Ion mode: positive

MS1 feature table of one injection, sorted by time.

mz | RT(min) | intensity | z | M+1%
101.504 | 16.17 | 9.1e0 | - | -
170.094 | 16.19 | 3.1e1 | 1 | 16
245.875 | 16.19 | 2.5e1 | - | -
482.399 | 16.19 | 1.7e1 | - | -
136.018 | 16.19 | 1.6e1 | - | -
117.962 | 16.19 | 1.2e1 | - | -
103.088 | 16.19 | 7.1e0 | - | -
384.343 | 16.21 | 2.0e1 | - | -
195.116 | 16.21 | 7.1e0 | - | -
100.959 | 16.21 | 6.1e0 | - | -
122.080 | 16.22 | 5.1e0 | - | -
102.128 | 16.24 | 2.0e1 | - | -
614.481 | 16.24 | 1.6e1 | - | -
149.023 | 16.24 | 1.4e1 | - | -
140.993 | 16.24 | 1.3e1 | - | -
151.099 | 16.24 | 5.1e0 | - | -
135.967 | 16.24 | 4.1e0 | - | -
716.196 | 16.26 | 4.1e0 | - | -
101.353 | 16.26 | 2.0e0 | - | -
172.986 | 16.27 | 6.5e0 | - | -
108.075 | 16.27 | 6.1e0 | - | -
101.434 | 16.27 | 5.1e0 | - | -
688.176 | 16.27 | 5.1e0 | - | -
120.058 | 16.29 | 7.1e0 | - | -
206.061 | 16.29 | 3.0e0 | - | -
293.197 | 16.29 | 3.0e0 | - | -
628.183 | 16.31 | 2.9e1 | - | -
284.908 | 16.31 | 7.1e0 | - | -
455.351 | 16.31 | 3.0e0 | - | -
179.060 | 16.32 | 5.1e0 | - | -
200.965 | 16.32 | 2.0e0 | - | -
115.963 | 16.34 | 2.0e1 | - | -
101.965 | 16.34 | 1.3e1 | - | -
396.324 | 16.34 | 1.0e1 | - | -
101.008 | 16.34 | 8.1e0 | - | -
384.339 | 16.36 | 1.5e1 | - | -
352.303 | 16.36 | 1.3e1 | - | -
228.194 | 16.36 | 1.2e1 | - | -
241.881 | 16.36 | 7.1e0 | - | -
106.905 | 16.38 | 1.7e1 | - | -
